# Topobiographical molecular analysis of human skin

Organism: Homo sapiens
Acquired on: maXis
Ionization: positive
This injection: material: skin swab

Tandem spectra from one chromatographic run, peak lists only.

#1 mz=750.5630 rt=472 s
high (above 50% of base peak): 173.1522 / 214.1555 / 231.1948 / 269.7191 / 270.2190 / 743.0674
mid (10-50%): 115.1111 / 117.0915 / 159.1385 / 174.1589 / 175.1310 / 233.1757 / 241.2082 / 243.1746 / 250.1974 / 272.1967 / 291.2160 / 298.7373 / 301.7230 / 307.7475 / 327.7598 / 328.2596 / 405.3209 / 424.3310 / 472.8650 / 743.5585 / 744.0565 / 746.5914

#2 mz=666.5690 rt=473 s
high (above 50% of base peak): 145.1221 / 289.2353
mid (10-50%): 123.0155 / 146.1231 / 177.1100 / 204.1541 / 217.1797 / 233.1742 / 433.3482 / 649.5227 / 662.6439 / 663.6410
low (below 10%): 117.0895 / 135.0793 / 138.1069 / 155.0971 / 174.1490 / 175.1320 / 199.1290 / 213.2207 / 234.1400 / 270.2739 / 361.2943 / 414.7530 / 436.0457 / 504.3529 / 539.3326 / 541.8936

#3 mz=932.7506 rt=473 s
high (above 50% of base peak): 173.1531 / 619.5215 / 928.6347
mid (10-50%): 97.0978 / 115.1028 / 121.0980 / 129.9825 / 133.0903 / 165.1668 / 178.1097 / 231.1884 / 232.2022 / 251.2329 / 289.2336 / 341.1407 / 347.2822 / 353.2182 / 362.3359 / 384.3141 / 463.2924 / 491.1044 / 527.4633 / 565.2055 / 603.5338 / 626.8423 / 929.1677 / 929.6300 / 930.7103

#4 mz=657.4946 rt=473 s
high (above 50% of base peak): 117.0911 / 175.1329 / 233.1730 / 639.5032 / 640.5039
mid (10-50%): 99.0786 / 133.0868 / 177.1075 / 214.1536 / 215.1423 / 221.1414 / 231.1546 / 241.2068 / 253.0735 / 269.7167 / 270.2216 / 284.1491 / 291.2142 / 299.2445 / 313.3069 / 357.3382 / 357.7750 / 407.3011 / 415.2545 / 425.3228 / 425.3635 / 641.5049 / 655.5565

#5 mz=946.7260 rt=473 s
high (above 50% of base peak): 289.2355 / 485.2539 / 604.5377 / 929.6869
mid (10-50%): 109.0999 / 231.1974 / 265.1570 / 365.1380 / 429.3831 / 473.2842 / 486.2421 / 588.1933 / 661.4133 / 717.1057 / 864.7047

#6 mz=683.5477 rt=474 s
high (above 50% of base peak): 133.0855 / 177.1108 / 221.1399 / 265.1653 / 309.1954 / 313.3109 / 357.3373 / 666.6360
mid (10-50%): 117.0899 / 161.1201 / 173.1533 / 178.1172 / 233.1798 / 234.1786 / 353.2165 / 358.3377 / 384.3842 / 397.2416 / 459.2771 / 460.2797 / 639.5016 / 662.6435 / 663.6548 / 667.6365 / 675.4534 / 680.8099 / 681.1383 / 681.4630

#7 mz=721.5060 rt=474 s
high (above 50% of base peak): 115.1113 / 116.0539 / 117.0886 / 133.0883 / 138.0345 / 146.0929 / 221.1369 / 233.1781 / 247.0779 / 290.2462 / 293.2119 / 319.7447 / 327.2863 / 337.8804 / 356.7941 / 381.4586 / 439.1482 / 466.2946 / 486.2567 / 656.4907 / 662.4958 / 680.6537 / 683.9045 / 718.4373 / 719.0471 / 719.4235 / 719.6208
mid (10-50%): 719.5162

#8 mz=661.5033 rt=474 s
high (above 50% of base peak): 657.5331 / 658.5361
mid (10-50%): 133.0851 / 145.1208 / 173.1560 / 175.1350 / 177.1104 / 214.1555 / 217.1789 / 222.1470 / 233.1736 / 417.7912 / 640.5059 / 641.5076 / 642.5161 / 659.5393
low (below 10%): 155.0971 / 178.1137 / 243.1529 / 261.1964 / 262.7216 / 291.2148 / 357.3410 / 358.3358 / 416.2621 / 417.2487 / 450.2878 / 643.5284

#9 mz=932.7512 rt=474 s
high (above 50% of base peak): 603.5396 / 901.7874 / 930.7178
mid (10-50%): 109.0978 / 117.0950 / 173.1512 / 191.1778 / 198.0671 / 203.0506 / 205.0129 / 255.1398 / 265.2541 / 277.0919 / 347.1636 / 347.2813 / 375.8412 / 405.3286 / 485.9016 / 497.3806 / 498.3876 / 518.4249 / 596.0159 / 619.5278 / 620.5248 / 863.5969 / 888.8584 / 929.1550 / 929.6542

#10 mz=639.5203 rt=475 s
high (above 50% of base peak): 133.0845 / 177.1117 / 221.1381 / 313.3071 / 415.2537
mid (10-50%): 127.1488 / 135.1033 / 155.1031 / 155.1777 / 254.1392 / 265.1652 / 269.2819 / 309.1895 / 314.3098 / 327.2046 / 337.1900 / 353.2142 / 357.3379 / 358.3409 / 359.3394 / 359.7783 / 371.2278 / 416.2622 / 445.3863 / 487.3181 / 507.4250 / 551.4540 / 552.4448

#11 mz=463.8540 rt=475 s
high (above 50% of base peak): 455.3270
mid (10-50%): 115.1112 / 117.0905 / 173.1526 / 214.1550 / 231.1960 / 243.1759 / 272.1978 / 301.2151 / 452.8481 / 453.3491 / 453.8489 / 455.8285 / 456.3268
low (below 10%): 174.1559 / 185.1340 / 215.1614 / 232.1987 / 233.1750 / 241.2054 / 252.1854 / 269.7159 / 289.2393 / 301.7205 / 347.2737 / 371.2373 / 383.3118 / 429.2789

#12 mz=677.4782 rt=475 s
high (above 50% of base peak): 173.1518 / 175.1293 / 214.1523 / 223.1460 / 269.7217 / 285.8641 / 327.7648 / 359.9556 / 365.1412 / 377.2046 / 675.4662
mid (10-50%): 117.0940 / 145.0494 / 170.2024 / 174.1546 / 231.1950 / 232.1278 / 233.1787 / 243.1715 / 291.2237 / 299.2410 / 301.2115 / 385.7965 / 407.2961 / 431.2885 / 495.0378 / 518.3886 / 597.9978

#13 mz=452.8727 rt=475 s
high (above 50% of base peak): 115.1106 / 173.1530
mid (10-50%): 117.0898 / 174.1538 / 175.1324 / 231.1941 / 233.1743 / 261.2007 / 291.2143
low (below 10%): 101.0947 / 115.0746 / 116.1139 / 118.0954 / 145.1237 / 159.1384 / 185.1344 / 188.1031 / 189.1462 / 203.1667 / 222.1403 / 232.1969 / 247.1904 / 249.2009 / 349.2573 / 369.2591 / 371.2443 / 407.2969 / 451.3516

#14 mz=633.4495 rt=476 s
high (above 50% of base peak): 177.1089 / 631.4722
mid (10-50%): 115.1134 / 133.0859 / 155.0989 / 156.0965 / 190.1208 / 199.1270 / 212.1391 / 221.1339 / 232.1264 / 253.2442 / 265.1634 / 288.2591 / 310.2705 / 328.2725 / 329.8774 / 346.7857 / 349.3079 / 353.2129 / 355.8033 / 397.2376 / 420.9546 / 438.2777 / 448.6607 / 583.9047 / 625.4342 / 630.6558

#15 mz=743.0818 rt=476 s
high (above 50% of base peak): 115.1121 / 173.1515
mid (10-50%): 117.0897 / 133.0856 / 174.1580 / 175.1304 / 214.1560 / 231.1961 / 233.1742 / 241.1953 / 251.1816 / 269.7198 / 270.2169 / 272.1950 / 289.2383 / 292.2178 / 298.7423 / 299.2432 / 301.7171 / 327.7589 / 330.2389 / 347.2798 / 356.7808 / 385.8087 / 386.8024 / 414.8215 / 647.4875 / 735.0438

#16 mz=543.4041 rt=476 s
high (above 50% of base peak): 157.1227 / 531.9002 / 532.3987 / 534.3732 / 534.8734 / 540.4070 / 540.9108 / 541.4133
mid (10-50%): 115.0738 / 117.0896 / 206.1357 / 215.1613 / 231.0855 / 233.1754 / 255.1556 / 262.7054 / 264.1794 / 273.2065 / 322.2204 / 322.7379 / 331.2515 / 466.4147 / 519.0100 / 524.8454 / 532.8964 / 533.4020 / 535.3831 / 535.8690

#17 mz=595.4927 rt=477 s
high (above 50% of base peak): 133.0851 / 177.1115 / 221.1381 / 371.2271
mid (10-50%): 117.0886 / 131.0714 / 134.0891 / 226.2544 / 265.1646 / 269.2827 / 283.1749 / 313.3087 / 314.3161 / 327.2012 / 357.3364 / 358.3382 / 372.2304 / 463.4079 / 507.4252 / 551.4458 / 552.4608
low (below 10%): 127.1489 / 136.0933 / 141.1615 / 179.1194 / 419.3703 / 508.4246 / 593.3995

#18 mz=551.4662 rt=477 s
high (above 50% of base peak): 133.0857 / 177.1118 / 327.2018
mid (10-50%): 127.1511 / 135.0886 / 155.1777 / 178.1183 / 221.1370 / 239.1489 / 265.1617 / 269.2792 / 283.1720 / 309.1855 / 313.3071 / 328.2039 / 357.3369 / 358.3389 / 419.3768 / 471.3724 / 507.4299 / 536.9926 / 548.3411 / 549.4606
low (below 10%): 134.0895 / 214.1536 / 225.2539 / 284.1761 / 298.3476

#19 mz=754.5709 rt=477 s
high (above 50% of base peak): 751.5742 / 752.0739
mid (10-50%): 173.1532 / 752.5773
low (below 10%): 101.0960 / 115.1112 / 117.0909 / 175.1317 / 231.1942 / 233.1743 / 234.1786 / 269.7183 / 289.2356 / 290.2451 / 291.2199 / 298.7400 / 330.2424 / 347.2819 / 427.3000 / 429.2836 / 679.4649 / 743.0601 / 743.5629 / 744.0662 / 745.5465 / 746.5360 / 751.7260 / 751.7853

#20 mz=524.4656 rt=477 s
high (above 50% of base peak): 507.4248
mid (10-50%): 133.0864 / 283.1742 / 508.4294
low (below 10%): 117.0903 / 119.0870 / 134.0922 / 141.1657 / 157.1218 / 175.1337 / 176.1351 / 177.1117 / 195.1232 / 221.1383 / 225.2539 / 233.1762 / 239.1472 / 284.1783 / 313.3098 / 314.3165 / 357.3338 / 419.3740 / 425.3061 / 463.3969 / 464.4056 / 489.4052 / 509.4278 / 521.2146

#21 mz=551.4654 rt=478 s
high (above 50% of base peak): 133.0850 / 177.1119 / 313.3077 / 327.2005
mid (10-50%): 117.0916 / 134.0907 / 221.1377 / 225.2578 / 269.2829 / 283.1719 / 314.3130 / 328.2070 / 357.3332 / 507.4249
low (below 10%): 111.1165 / 113.1319 / 125.1311 / 155.1793 / 157.1204 / 169.1958 / 178.1147 / 239.1491 / 265.1629 / 270.2909 / 463.4049 / 471.3629 / 508.4307 / 548.3971

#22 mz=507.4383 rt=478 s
high (above 50% of base peak): 133.0860 / 177.1099 / 283.1750 / 427.3375
mid (10-50%): 125.1326 / 127.1474 / 135.0891 / 141.1645 / 153.1670 / 155.1806 / 173.1505 / 178.1176 / 195.1240 / 221.1380 / 225.2563 / 239.1520 / 269.2865 / 284.1783 / 285.1844 / 313.3062 / 314.3144 / 407.3612 / 419.3646 / 428.3425 / 429.3414 / 463.4036 / 464.4062 / 485.8067

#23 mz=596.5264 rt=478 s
high (above 50% of base peak): 133.0845 / 551.4529
mid (10-50%): 102.0673 / 117.0692 / 131.0714 / 147.0991 / 205.1040 / 220.1270 / 221.1366 / 243.1467 / 262.1290 / 267.1745 / 276.1529 / 288.6982 / 289.2322 / 302.2096 / 306.1103 / 309.3293 / 313.3108 / 341.3427 / 342.7621 / 377.2649 / 455.3520 / 496.0027 / 496.8842 / 552.4542 / 579.3978 / 594.4105

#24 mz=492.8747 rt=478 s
high (above 50% of base peak): 243.1736 / 301.2150 / 481.8723 / 484.3482 / 490.3844
mid (10-50%): 115.1115 / 117.0885 / 173.1512 / 231.1964 / 232.1984 / 233.1770 / 272.1945 / 273.1644 / 289.2379 / 298.7443 / 299.2358 / 301.7121 / 302.2165 / 405.3163 / 422.3469 / 452.8516 / 473.3664 / 482.4369 / 482.8799 / 483.3714 / 484.8506 / 485.3431 / 490.8809

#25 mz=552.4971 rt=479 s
high (above 50% of base peak): 133.0847 / 507.4234 / 508.4278
mid (10-50%): 117.0874 / 151.0974 / 157.1217 / 177.1112 / 178.1110 / 195.1179 / 221.1370 / 225.2599 / 283.1760 / 298.3442 / 313.3089 / 314.3101 / 327.2004 / 328.1969 / 357.3346 / 427.3410 / 549.4771
low (below 10%): 131.0705 / 145.1190 / 233.1788 / 269.2813 / 419.3804 / 464.4004 / 509.4287 / 526.5096

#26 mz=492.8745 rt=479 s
high (above 50% of base peak): 173.1527 / 481.8679 / 482.3727 / 484.3460 / 484.8506
mid (10-50%): 115.1111 / 117.0902 / 175.1323 / 214.1550 / 231.1939 / 233.1762 / 243.1754 / 269.7157 / 270.2237 / 272.1945 / 273.1635 / 291.2176 / 301.2198 / 302.2055 / 347.2762 / 405.3307 / 424.3273 / 482.8739 / 483.3750 / 485.3492 / 485.8492 / 490.3802 / 490.8868

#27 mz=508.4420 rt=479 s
high (above 50% of base peak): 133.0860 / 283.1743 / 427.3394
mid (10-50%): 177.1133 / 195.1231 / 221.1358 / 225.2607 / 239.1499 / 269.2844 / 284.1768 / 313.3084 / 314.3136 / 357.3350 / 428.3416 / 429.3453 / 463.3968
low (below 10%): 127.1451 / 134.0899 / 139.1496 / 141.1630 / 151.1047 / 161.1175 / 169.1902 / 178.1158 / 265.1658 / 358.3375 / 419.3745 / 464.4062

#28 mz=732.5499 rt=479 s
high (above 50% of base peak): 115.1123 / 117.0912 / 173.1533 / 175.1313 / 728.5829 / 729.5767
mid (10-50%): 111.0481 / 115.0753 / 118.0941 / 133.0849 / 146.1074 / 174.1560 / 184.0893 / 203.1611 / 231.1965 / 232.1962 / 232.9057 / 233.1744 / 234.1452 / 239.1856 / 273.2138 / 291.2166 / 349.2590 / 407.2931 / 460.3294 / 657.4670 / 711.5673 / 730.5762

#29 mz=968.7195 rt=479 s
high (above 50% of base peak): 964.7367 / 965.7424
mid (10-50%): 117.0886 / 173.1526 / 963.7374 / 966.7395
low (below 10%): 109.1020 / 159.1367 / 175.1610 / 231.1912 / 232.1971 / 233.1727 / 251.0451 / 254.1864 / 266.2557 / 289.2357 / 307.2628 / 327.7578 / 347.2789 / 349.2673 / 353.2206 / 529.2778 / 621.4138 / 676.7125 / 679.4936 / 913.7960 / 940.0228 / 965.3229

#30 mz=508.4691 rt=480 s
high (above 50% of base peak): 427.3397 / 463.3981
mid (10-50%): 133.0845 / 177.1129 / 283.1735 / 313.3074 / 428.3412 / 464.3991
low (below 10%): 109.1062 / 117.0856 / 127.1474 / 141.1651 / 151.0950 / 155.1791 / 170.2026 / 178.1144 / 195.1196 / 221.1405 / 225.2572 / 239.1461 / 240.1498 / 269.2861 / 284.1774 / 314.3133 / 357.3356 / 421.3427 / 429.3430 / 465.4016

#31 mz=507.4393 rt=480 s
high (above 50% of base peak): 427.3389 / 463.3984
mid (10-50%): 133.0852 / 177.1103 / 225.2559 / 239.1452 / 283.1761 / 313.3108 / 428.3441 / 464.4003
low (below 10%): 99.1202 / 127.1423 / 147.0896 / 178.1179 / 210.1230 / 213.1222 / 221.1359 / 237.1546 / 265.0536 / 284.1792 / 323.1134 / 335.2255 / 337.1173 / 357.3375 / 429.3359 / 449.7963 / 465.4044 / 504.3266

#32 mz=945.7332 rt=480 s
high (above 50% of base peak): 173.1534 / 231.1944 / 289.2369
mid (10-50%): 115.0748 / 115.1111 / 117.0903 / 159.1369 / 174.1577 / 175.1339 / 232.1989 / 233.1738 / 249.2015 / 347.2783 / 405.3220 / 604.5436
low (below 10%): 97.0998 / 131.9803 / 247.1926 / 290.2405 / 291.2155 / 349.2615 / 441.3541 / 465.3526 / 581.4218 / 603.5363 / 605.5468 / 606.5288 / 886.7918

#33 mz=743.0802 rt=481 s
high (above 50% of base peak): 115.1112 / 173.1524 / 231.1952 / 289.2381
mid (10-50%): 117.0909 / 159.1369 / 174.1551 / 175.1336 / 214.1519 / 233.1750 / 234.1788 / 249.2055 / 269.7168 / 291.2161 / 298.7376 / 299.2435 / 301.2174 / 308.2431 / 327.7689 / 328.2633 / 330.2406 / 347.2773 / 356.7823 / 385.8031 / 398.3384 / 405.3260 / 406.3233 / 597.9401

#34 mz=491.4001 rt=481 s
high (above 50% of base peak): 481.8705 / 482.3724 / 484.3490 / 484.8502
mid (10-50%): 115.1116 / 117.0902 / 173.1532 / 214.1541 / 231.1959 / 233.1744 / 243.1752 / 269.7194 / 272.1966 / 330.2389 / 482.8749 / 483.3750 / 485.3527
low (below 10%): 174.1570 / 175.1328 / 193.1424 / 272.6999 / 289.2380 / 298.7394 / 301.2192 / 327.7608 / 347.2787 / 405.3208 / 488.3918

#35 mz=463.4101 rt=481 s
high (above 50% of base peak): 133.0853 / 239.1474 / 419.3718
mid (10-50%): 177.1107 / 178.1204 / 195.1251 / 225.2583 / 269.2830 / 313.3084 / 420.3743
low (below 10%): 112.1234 / 113.1298 / 117.0886 / 117.1209 / 128.1485 / 141.1610 / 169.1960 / 173.1492 / 175.1610 / 185.1347 / 213.1075 / 221.1370 / 253.1684 / 269.1769 / 301.2220 / 312.2139 / 314.3083 / 440.3616

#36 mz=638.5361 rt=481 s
high (above 50% of base peak): 621.4927 / 622.4973
mid (10-50%): 133.0834 / 177.1104 / 221.1387 / 265.1634 / 339.3267 / 371.2271 / 623.4998
low (below 10%): 97.1017 / 117.0918 / 131.0727 / 173.1601 / 175.1347 / 179.1232 / 256.8353 / 283.1815 / 309.1819 / 327.1971 / 353.2264 / 372.2296 / 383.3525 / 428.3745 / 533.4370 / 559.4191 / 577.4657 / 583.4152 / 622.4351

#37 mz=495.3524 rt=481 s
high (above 50% of base peak): 115.1111 / 173.1534 / 185.1333 / 214.1552
mid (10-50%): 117.0905 / 174.1566 / 231.1943 / 243.1755 / 272.1939 / 273.1700 / 289.2352 / 301.2161 / 313.1984 / 347.2791 / 371.2393 / 429.2805 / 487.3245 / 492.3275 / 492.8280
low (below 10%): 175.1310 / 215.1541 / 233.1764 / 331.2076 / 369.2592 / 370.2594 / 389.2512 / 447.2974

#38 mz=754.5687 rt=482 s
high (above 50% of base peak): 751.5724 / 752.0746
mid (10-50%): 115.1109 / 752.5760
low (below 10%): 101.0968 / 115.0773 / 117.0900 / 173.1527 / 175.1331 / 214.1507 / 217.1801 / 231.1963 / 233.1766 / 289.2332 / 291.2117 / 311.2172 / 313.1975 / 371.2442 / 429.2796 / 561.3898 / 743.0623 / 743.5605 / 744.0570 / 746.0408 / 752.2301

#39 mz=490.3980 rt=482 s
high (above 50% of base peak): 481.8706 / 482.3719 / 484.3479
mid (10-50%): 115.1116 / 173.1532 / 231.1950 / 243.1750 / 269.7181 / 272.1979 / 482.8733 / 484.8496
low (below 10%): 117.0905 / 174.1577 / 175.1316 / 214.1546 / 233.1740 / 270.2204 / 272.6980 / 289.2369 / 298.7395 / 301.2165 / 327.7614 / 330.2385 / 347.2775 / 405.3199 / 473.3577 / 483.3741 / 485.3520

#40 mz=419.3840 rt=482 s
high (above 50% of base peak): 195.1218
mid (10-50%): 133.0850 / 141.1657 / 151.0963 / 169.1976 / 177.1115 / 313.3060
low (below 10%): 98.1054 / 107.0727 / 113.1320 / 133.1087 / 152.1016 / 155.1780 / 162.9159 / 178.1151 / 183.2130 / 196.1257 / 197.1896 / 218.1993 / 225.2535 / 226.2583 / 269.2822 / 270.2901 / 357.3405 / 375.3443 / 376.3479 / 405.3161 / 416.3176

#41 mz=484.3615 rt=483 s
high (above 50% of base peak): 173.1531
mid (10-50%): 115.1113 / 117.0909 / 174.1558 / 175.1315 / 185.1344 / 214.1548 / 231.1948 / 233.1740 / 243.1750 / 269.7196 / 270.2202 / 272.1970 / 289.2357 / 291.2162 / 298.7385 / 347.2783 / 481.8714 / 482.3706
low (below 10%): 116.1150 / 232.1929 / 241.1993 / 272.6990 / 299.2420 / 301.2177 / 330.2375 / 405.3211 / 463.3633

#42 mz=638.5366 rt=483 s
high (above 50% of base peak): 621.4949
mid (10-50%): 107.0826 / 117.0929 / 139.1462 / 177.1134 / 181.0056 / 185.1347 / 219.1547 / 221.1361 / 231.1249 / 243.1405 / 243.1685 / 310.3143 / 339.3224 / 371.2266 / 383.3514 / 393.3031 / 451.2968 / 471.3701 / 503.3155 / 559.4185 / 577.4628 / 598.4161 / 622.4976 / 623.4930 / 624.4951
low (below 10%): 560.4269

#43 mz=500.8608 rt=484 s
high (above 50% of base peak): 191.0182 / 492.3314 / 492.8359 / 493.8350
mid (10-50%): 115.1097 / 116.1161 / 173.1542 / 174.1528 / 207.0184 / 209.0279 / 211.0298 / 231.1900 / 247.0477 / 251.1592 / 280.1883 / 304.1031 / 305.0924 / 307.1039 / 309.1039 / 309.2083 / 321.1625 / 347.1468 / 405.1859 / 422.3794 / 423.1797 / 478.3061 / 481.2318 / 482.8694

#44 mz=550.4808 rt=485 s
high (above 50% of base peak): 471.3628 / 533.4406
mid (10-50%): 133.0858 / 177.1118 / 283.1743 / 339.3214 / 450.3924 / 472.3689 / 534.4446
low (below 10%): 114.1407 / 178.1176 / 179.1300 / 221.2227 / 227.1943 / 239.1465 / 278.9549 / 301.2701 / 343.3401 / 383.3506 / 391.3222 / 466.4088 / 467.4169 / 473.3689 / 489.4032 / 496.3347 / 509.7968 / 527.9975 / 535.4495

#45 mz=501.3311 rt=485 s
high (above 50% of base peak): 115.1087 / 117.0896 / 132.9788 / 173.1529 / 175.1338 / 247.0450 / 249.0443 / 473.3489 / 492.3353 / 492.8321 / 499.3811 / 499.8244
mid (10-50%): 189.0009 / 191.0184 / 209.0301 / 231.0523 / 249.0613 / 251.1615 / 252.1665 / 305.0919 / 307.0841 / 347.1359 / 349.1296 / 367.1405 / 377.1837 / 423.1846 / 463.2143 / 481.2270

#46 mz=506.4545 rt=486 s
high (above 50% of base peak): 489.4139
mid (10-50%): 133.0856 / 173.1518 / 177.1120 / 239.1472 / 490.4193 / 503.3242 / 503.8272
low (below 10%): 96.9392 / 105.0677 / 111.1173 / 115.1102 / 139.0735 / 231.1906 / 240.1503 / 253.1778 / 267.1453 / 282.8837 / 328.1934 / 339.3250 / 340.3224 / 345.8203 / 383.3485 / 482.0802 / 491.4199 / 493.0935 / 504.3271 / 504.8310

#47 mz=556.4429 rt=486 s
high (above 50% of base peak): 157.1210 / 173.1571 / 203.1554 / 222.1463 / 231.2065 / 269.2551 / 285.1755 / 305.2691 / 310.8676 / 354.8383 / 395.2098 / 420.9344 / 471.3705 / 473.3665 / 488.3853 / 512.3004 / 513.8179 / 536.4441 / 542.4074

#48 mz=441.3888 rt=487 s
high (above 50% of base peak): 109.0978 / 135.0798 / 149.0947 / 163.1494 / 242.1990 / 257.2463 / 287.2406 / 407.3564
mid (10-50%): 104.0532 / 107.0869 / 119.0874 / 135.1173 / 145.0961 / 147.1181 / 149.1364 / 150.0982 / 163.1087 / 175.0688 / 203.1743 / 231.1732 / 257.2224 / 267.2004 / 273.2169 / 303.1260 / 304.0683 / 439.3209

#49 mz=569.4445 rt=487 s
high (above 50% of base peak): 560.9185 / 561.4220 / 563.8920
mid (10-50%): 99.0814 / 157.1204 / 158.1285 / 174.1572 / 191.1008 / 233.1765 / 234.1725 / 249.0349 / 264.1769 / 290.7283 / 295.1862 / 315.2174 / 348.7619 / 386.7225 / 402.2563 / 416.3335 / 488.3369 / 490.3423 / 529.8447 / 547.8848 / 561.9182 / 562.4107 / 563.3912 / 567.2697 / 567.4163

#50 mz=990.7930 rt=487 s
high (above 50% of base peak): 987.2081 / 987.6721 / 988.6965 / 989.2010
mid (10-50%): 127.1511 / 135.0978 / 173.1565 / 218.0229 / 231.1966 / 236.1236 / 236.1572 / 291.2236 / 301.2114 / 363.2674 / 365.2899 / 444.3337 / 617.3268 / 699.4703 / 822.5359 / 985.3774 / 986.2115 / 986.6906 / 987.6042 / 988.1846 / 988.4739 / 988.8248

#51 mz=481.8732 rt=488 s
high (above 50% of base peak): 173.1532
mid (10-50%): 115.1114 / 117.0897 / 175.1327 / 214.1534 / 231.1940 / 233.1731 / 243.1742 / 269.7184 / 272.1972 / 289.2345 / 291.2165 / 347.2804 / 481.8699
low (below 10%): 174.1557 / 185.1333 / 193.1426 / 234.1745 / 241.1970 / 249.2091 / 270.2178 / 290.2314 / 298.7391 / 301.2180 / 327.7591 / 405.3191 / 463.3661 / 473.3561
